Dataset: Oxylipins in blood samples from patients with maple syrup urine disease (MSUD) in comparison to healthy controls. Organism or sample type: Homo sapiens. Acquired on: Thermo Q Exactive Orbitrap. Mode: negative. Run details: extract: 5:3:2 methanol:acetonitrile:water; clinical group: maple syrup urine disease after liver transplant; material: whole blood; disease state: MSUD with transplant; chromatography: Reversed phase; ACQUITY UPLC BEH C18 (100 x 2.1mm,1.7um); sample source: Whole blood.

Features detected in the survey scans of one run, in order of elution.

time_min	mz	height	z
2.49	201.092	2.2e5	-
2.49	457.058	1.7e5	-
2.49	361.038	1.6e5	-
2.49	198.040	1.5e5	-
2.49	359.038	1.5e5	-
2.49	371.126	1.2e5	-
2.49	556.234	1.2e5	-
2.49	379.072	9.9e4	-
2.50	228.160	3.2e5	-
2.50	317.115	2.5e5	-
2.50	421.187	2.0e5	-
2.50	431.229	1.3e5	-
2.50	476.193	1.2e5	-
2.50	129.018	9.6e4	-
2.50	688.312	9.3e4	-
2.50	375.120	9.2e4	-
2.50	597.325	8.3e4	-
2.50	165.055	1.8e5	-
2.50	635.306	1.2e5	-
2.50	451.211	8.1e4	-
2.51	522.248	1.6e5	-
2.51	462.243	1.5e5	-
2.51	273.125	8.2e4	-
2.52	345.228	1.9e5	-
2.52	211.097	1.7e5	-
2.52	496.173	1.1e5	-
2.52	582.250	1.1e5	-
2.52	412.243	8.6e4	-
2.52	316.159	1.6e5	-
2.52	139.112	1.1e5	-
2.52	230.140	7.9e4	-
2.52	510.189	7.4e4	-
2.52	251.129	7.1e4	-
2.52	632.205	7.0e4	-
2.53	160.975	1.6e5	-
2.53	153.091	7.4e4	-
2.53	195.138	8.9e4	-
2.53	325.129	7.1e4	-
2.54	279.614	5.9e5	2
2.54	371.190	1.4e5	-
2.55	239.129	2.2e5	-
2.55	229.054	1.5e5	-
2.55	139.075	7.5e4	-
2.55	326.644	3.2e5	2
2.55	678.269	2.2e5	1
2.55	310.658	1.1e5	-
2.56	262.621	2.4e5	2
2.56	183.138	2.1e5	-
2.56	397.169	1.9e5	-
2.56	165.128	1.9e5	-
2.56	160.975	1.5e5	-
2.56	359.165	1.2e5	-
2.56	177.128	9.0e4	-
2.56	326.084	8.5e4	-
2.56	493.182	7.0e4	-
2.56	461.240	6.0e5	-
2.56	526.248	3.8e5	1
2.56	341.115	1.9e5	-
2.56	286.112	1.6e5	-
2.56	467.193	1.3e5	-
2.56	544.259	1.1e5	-
2.56	181.123	8.7e4	-
2.56	595.309	8.6e4	-
2.58	319.664	4.1e5	2
2.58	514.285	2.7e5	1
2.58	662.316	1.3e5	-
2.58	598.325	8.7e4	-
2.58	311.187	9.7e4	-
2.58	455.230	9.4e4	-
2.58	253.108	8.0e4	-
2.58	295.116	7.4e4	-
2.58	251.177	7.4e4	-
2.58	127.038	7.1e4	-
2.59	680.285	1.6e5	-
2.59	469.162	1.4e5	-
2.59	289.617	1.4e5	-
2.59	389.136	8.6e4	-
2.59	510.284	8.5e4	-
2.59	335.102	3.6e5	1
2.59	191.118	9.5e4	-
2.60	289.121	5.8e5	-
2.60	416.187	2.8e5	1
2.60	327.135	1.5e5	-
2.60	301.061	7.5e4	-
2.61	464.302	3.6e5	-
2.61	411.239	3.2e5	-
2.61	239.090	2.7e5	-
2.61	613.360	1.3e5	-
2.61	622.323	1.2e5	1
2.61	494.295	9.1e4	-
2.61	624.340	7.7e4	-
2.61	247.101	7.0e4	-
2.61	127.112	1.3e5	-
2.61	149.047	9.5e4	-
2.61	311.667	9.4e4	-
2.61	629.355	7.3e4	-
2.61	127.037	7.3e4	-
2.62	565.302	2.5e5	1
2.62	209.118	1.3e5	-
2.62	235.101	1.3e5	-
2.62	221.118	1.1e5	-
2.62	173.117	4.2e5	-
2.62	160.975	1.7e5	-
2.62	125.096	1.1e5	-
2.62	271.155	1.0e5	-
2.63	492.178	4.2e5	1
2.64	597.236	1.2e5	-
2.64	274.112	8.8e4	-
2.64	523.218	8.0e4	-
2.64	221.154	7.1e4	-
2.65	469.162	1.1e5	-
2.65	245.034	9.9e4	-
2.65	670.302	6.9e4	-
2.65	302.661	4.6e5	2
2.65	606.329	1.8e5	1
2.65	459.224	1.3e5	-
2.65	618.269	7.0e4	-
2.66	246.905	4.8e5	-
2.66	329.115	3.9e5	1
2.66	276.049	2.8e5	-
2.66	241.144	2.0e5	-
2.66	462.286	1.3e5	-
2.66	469.227	9.8e4	-
2.66	338.020	9.3e4	-
2.66	193.090	7.2e4	-
2.67	244.908	4.9e5	-
2.67	435.146	2.6e5	-
2.67	460.213	2.0e5	1
2.67	248.901	1.6e5	-
2.67	528.264	1.5e5	1
2.67	484.211	1.3e5	-
2.67	551.283	1.0e5	-
2.67	663.231	9.0e4	-
2.67	473.953	7.0e4	-
2.68	267.160	7.7e4	-
2.68	220.941	8.6e4	-
2.69	393.229	6.1e5	1
2.69	197.118	5.2e5	1
2.69	522.189	4.4e5	1
2.69	335.102	4.0e5	1
2.69	283.155	3.9e5	1
2.69	550.280	3.4e5	-
2.69	371.190	3.4e5	1
2.69	160.975	1.8e5	-
2.69	496.211	1.2e5	-
2.69	446.291	1.1e5	-
2.69	397.072	8.5e4	-
2.69	253.098	8.0e4	-
2.69	301.061	7.6e4	-
2.69	636.316	2.2e5	1
2.69	415.198	1.7e5	-
2.69	323.187	1.6e5	-
2.69	315.099	1.5e5	-
2.69	488.208	1.5e5	-
2.69	330.138	1.5e5	-
2.69	161.012	8.4e4	-
2.69	216.132	7.7e4	-
2.69	602.275	7.1e4	-
2.69	662.148	6.7e4	-
2.70	521.203	2.8e5	1
2.70	344.157	1.9e5	2
2.70	505.266	1.5e5	-
2.70	181.086	1.1e5	-
2.70	347.187	9.4e4	-
2.71	314.143	2.0e5	-
2.71	211.134	1.6e5	-
2.71	660.318	1.3e5	-
2.71	223.134	1.1e5	-
2.71	203.128	2.3e5	-
2.71	401.200	1.6e5	-
2.71	464.302	8.2e4	-
2.72	474.228	6.0e5	1
2.72	532.234	2.9e5	1
2.72	427.216	1.8e5	-
2.72	498.290	1.6e5	1
2.72	481.208	9.8e4	-
2.72	413.218	5.0e5	-
2.72	210.113	8.7e4	-
2.73	327.135	2.0e5	-
2.73	448.308	7.7e4	-
2.73	263.106	7.7e4	-
2.73	261.914	7.7e4	-
2.74	221.118	1.5e5	-
2.75	528.238	9.7e4	-
2.75	247.101	7.1e4	-
2.75	696.304	2.0e5	1
2.75	414.222	1.2e5	-
2.75	568.234	1.0e5	-
2.75	403.189	9.1e4	-
2.75	684.318	7.0e4	-
2.76	192.066	3.5e5	-
2.76	373.141	3.3e5	1
2.76	257.097	1.7e5	-
2.76	411.203	1.6e5	-
2.77	169.122	1.4e5	-
2.77	472.213	2.5e5	1
2.77	343.130	1.7e5	-
2.77	629.226	1.4e5	1
2.77	283.109	1.2e5	-
2.77	147.029	1.1e5	-
2.77	301.122	7.2e4	-
2.78	638.274	3.3e5	1
2.78	317.154	1.4e5	-
2.78	397.260	1.1e5	-
2.78	799.358	9.6e4	-
2.78	371.125	8.6e4	-
2.78	160.975	1.8e5	-
2.78	504.238	1.1e5	-
2.78	265.144	8.8e4	-
2.78	654.239	7.1e4	-
2.79	310.164	2.1e5	-
2.79	516.239	8.6e4	-
2.80	179.143	2.3e5	-
2.80	324.159	1.3e5	-
2.80	113.096	1.0e5	-
2.80	775.680	9.5e4	-
2.80	496.210	9.4e4	-
2.80	269.140	9.2e4	-
2.80	592.254	2.7e5	1
2.81	391.213	5.4e5	1
2.81	225.074	1.3e5	-
2.81	277.192	1.1e5	-
2.81	415.235	7.6e4	-
2.81	207.102	8.6e4	-
2.82	540.239	1.1e5	-
2.82	469.227	8.0e4	-
2.82	201.149	6.8e4	-
2.83	327.652	1.9e5	2
2.83	522.189	1.3e5	-
2.83	160.975	1.6e5	-
2.84	325.202	6.1e5	1
2.84	582.272	4.8e5	1
2.84	437.218	2.1e5	1
2.84	425.906	1.0e5	-
2.84	506.253	9.5e4	-
2.84	323.885	8.3e4	-
2.84	574.244	6.9e4	-
2.84	273.135	3.0e5	-
2.84	413.255	2.8e5	1
2.84	281.101	2.2e5	-
2.84	304.914	2.0e5	-
2.84	371.082	1.9e5	-
2.84	415.216	1.9e5	-
2.84	616.253	1.5e5	-
2.84	583.312	9.3e4	-
2.84	644.243	8.8e4	-
2.84	215.051	8.2e4	-
2.84	145.035	6.8e4	-
2.85	230.122	1.2e5	-
2.85	355.249	1.0e5	-
2.85	293.630	8.4e4	-
2.86	214.116	3.5e5	-
2.86	638.332	1.9e5	1
2.86	288.164	1.4e5	-
2.86	268.983	1.0e5	-
2.87	255.124	5.5e5	-
2.87	251.096	1.4e5	-
2.87	156.998	9.2e4	-
2.87	255.627	7.1e4	-
2.87	223.097	9.5e4	-
2.87	283.117	9.5e4	-
2.88	265.144	8.7e4	-
2.89	169.086	5.6e5	1
2.89	311.223	1.1e5	-
2.89	371.244	2.9e5	-
2.89	159.978	2.5e5	-
2.89	511.257	2.5e5	-
2.89	435.216	2.0e5	-
2.89	249.113	1.4e5	-
2.89	467.265	9.1e4	-
2.90	550.246	3.9e5	1
2.90	640.333	1.0e5	-
2.90	301.202	8.8e4	-
2.90	549.267	3.6e5	-
2.90	670.302	3.5e5	1
2.90	160.975	1.7e5	-
2.90	264.626	8.8e4	-
2.90	285.083	8.4e4	-
2.90	582.251	7.7e4	-
2.90	319.663	7.6e4	-
2.91	239.090	4.5e5	1
2.91	301.061	1.9e5	-
2.91	195.099	1.1e5	-
2.91	372.248	7.4e4	-
2.91	307.078	6.9e4	-
2.91	125.096	2.2e5	-
2.91	139.112	1.2e5	-
2.92	496.275	1.4e5	-
2.93	497.277	7.6e4	-
2.93	289.070	7.2e4	-
2.93	437.162	4.2e5	1
2.93	415.216	1.4e5	-
2.93	684.318	1.3e5	-
2.93	499.133	8.8e4	-
2.93	498.229	8.8e4	-
2.93	427.133	7.9e4	-
2.93	165.128	7.1e4	-
2.94	281.619	1.4e5	2
2.94	183.138	8.2e4	-
2.94	505.150	6.8e4	-
2.95	368.216	4.6e5	-
2.95	565.302	1.9e5	1
2.95	160.975	1.6e5	-
2.95	331.177	7.0e4	-
2.96	273.128	4.8e5	1
2.96	574.279	3.1e5	1
2.96	640.291	1.6e5	1
2.96	341.116	1.1e5	-
2.96	239.140	9.7e4	-
2.96	439.234	7.4e4	-
2.96	283.109	1.6e5	-
2.96	241.106	1.6e5	-
2.96	399.221	1.3e5	-
2.97	618.958	1.1e5	-
2.97	467.265	1.6e5	1
2.98	583.313	1.3e5	-
2.98	366.201	1.2e5	-
2.98	513.271	7.4e4	-
2.99	622.322	1.1e5	-
2.99	516.295	9.2e4	-
2.99	589.300	7.4e4	-
2.99	556.234	1.5e5	1
2.99	404.213	1.2e5	2
2.99	345.165	8.9e4	-
3.00	213.149	2.9e5	-
3.00	160.975	1.7e5	-
3.00	179.071	1.1e5	-
3.00	524.244	9.4e4	-
3.00	310.658	7.1e4	-
3.00	331.192	6.7e4	-
3.00	355.249	1.0e5	-
3.00	365.181	8.1e4	-
3.01	253.106	1.1e5	-
3.02	395.206	2.7e5	1
3.02	160.975	1.7e5	-
3.02	538.223	1.5e5	-
3.02	343.130	1.4e5	-
3.02	167.107	1.2e5	-
3.02	578.311	1.1e5	-
3.02	488.244	8.7e4	-
3.02	681.348	8.0e4	-
3.02	612.217	7.4e4	-
3.02	656.287	4.0e5	1
3.02	510.284	2.0e5	-
3.02	253.144	1.9e5	-
3.02	610.360	1.3e5	-
3.02	497.276	1.1e5	-
3.02	290.197	9.6e4	-
3.02	681.153	7.7e4	-
3.02	486.228	7.0e4	-
3.02	600.297	6.9e4	-
3.03	492.237	2.0e5	1
3.03	365.210	9.6e4	-
3.03	531.258	6.8e4	-
3.03	249.117	1.4e5	-
3.03	264.626	1.2e5	-
3.03	165.091	8.3e4	-
3.04	397.222	4.3e5	1
3.04	493.208	7.7e4	-
3.04	503.227	7.3e4	-
3.04	387.193	6.8e4	-
3.04	539.250	9.0e4	-
3.05	229.144	6.1e5	1
3.05	476.244	3.3e5	1
3.05	708.292	2.5e5	1
3.05	714.309	1.7e5	1
3.05	530.253	1.6e5	-
3.05	722.310	1.5e5	1
3.05	474.228	1.3e5	-
3.05	517.302	1.2e5	-
3.05	744.290	7.1e4	-
3.05	776.279	6.8e4	-
3.06	251.129	1.7e5	-
3.06	672.318	1.4e5	1
3.06	692.314	1.1e5	1
3.06	255.631	1.0e5	-
3.06	662.296	9.3e4	-
3.06	502.223	2.5e5	-
3.06	664.311	8.4e4	-
3.06	598.331	7.5e4	-
3.06	261.117	7.3e4	-
3.06	641.355	6.9e4	-
3.07	193.883	8.8e4	-
3.07	501.289	7.6e4	-
3.07	552.258	7.0e4	-
3.07	156.980	1.5e5	-
3.08	465.249	6.0e5	1
3.08	567.318	4.6e5	1
3.08	221.118	3.4e5	-
3.08	411.055	1.6e5	-
3.08	295.228	1.1e5	-
3.08	586.293	9.6e4	-
3.08	629.334	8.9e4	-
3.08	311.104	7.2e4	-
3.08	484.328	6.8e4	-
3.08	428.036	6.7e4	-
3.08	239.092	4.4e5	-
3.08	780.410	2.5e5	1
3.08	627.375	1.9e5	1
3.08	307.192	1.5e5	-
